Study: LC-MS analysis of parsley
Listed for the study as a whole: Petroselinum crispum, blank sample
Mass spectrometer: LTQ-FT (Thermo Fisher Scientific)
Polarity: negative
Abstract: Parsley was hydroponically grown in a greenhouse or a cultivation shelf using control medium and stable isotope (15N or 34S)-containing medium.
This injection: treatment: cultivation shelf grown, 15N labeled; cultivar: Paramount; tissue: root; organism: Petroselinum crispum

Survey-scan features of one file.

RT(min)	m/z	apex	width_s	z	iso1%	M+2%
69.83	635.2912	1.4e6	18	1	29	4
69.83	793.4378	1.3e5	18	1	42	10
69.83	839.4434	8.3e4	18	1	44	11
69.87	634.2950	9.4e4	18	-	-	-
70.23	551.2344	1.1e7	20	1	26	3
70.23	550.2378	8.7e5	20	-	-	-
70.23	1103.4367	3.0e5	14	-	-	-
70.23	309.0678	2.5e5	23	1	11	5
70.27	1103.4766	6.3e6	16	1	59	22
70.27	1102.4822	1.1e6	16	-	-	-
70.27	1101.4868	8.3e4	14	-	-	-
70.31	1115.4437	9.5e4	16	1	65	30
70.38	563.1988	9.6e4	27	1	29	-
70.57	649.3072	1.6e5	17	1	31	5
71.08	623.1916	1.2e5	18	1	35	5
71.12	669.1968	1.8e5	18	1	34	7
71.50	389.2226	4.3e5	18	1	19	2
71.50	779.4520	2.7e5	15	1	41	9
71.54	1065.5914	1.1e5	15	1	60	22
71.62	721.3633	7.8e5	15	1	32	6
73.02	251.0711	1.6e6	10	1	9	1
73.10	1060.2192	1.1e5	19	1	71	28
73.14	251.0711	2.3e6	17	1	10	1
73.14	503.1495	8.7e5	22	1	29	4
73.30	403.2020	2.0e5	18	1	22	-
73.34	251.0712	8.3e5	17	-	-	-
74.13	407.2332	9.0e4	18	1	19	2
74.53	983.3134	8.7e4	16	1	64	21
74.83	405.2177	8.9e4	20	1	23	2
74.91	937.3070	8.8e4	17	1	56	17
75.03	528.2084	1.2e5	24	1	24	5
75.03	511.2183	9.1e4	24	1	25	2
75.03	501.1895	8.1e4	24	1	26	32
75.47	727.2380	2.2e6	17	1	42	9
75.67	937.3083	1.8e5	17	1	54	18
75.83	723.3796	6.1e6	19	1	36	8
75.83	677.3751	4.9e5	19	1	35	7
75.83	1401.7687	1.0e5	14	1	79	34
75.95	1111.5717	2.5e5	16	1	62	20
76.10	867.3796	2.6e6	15	1	49	13
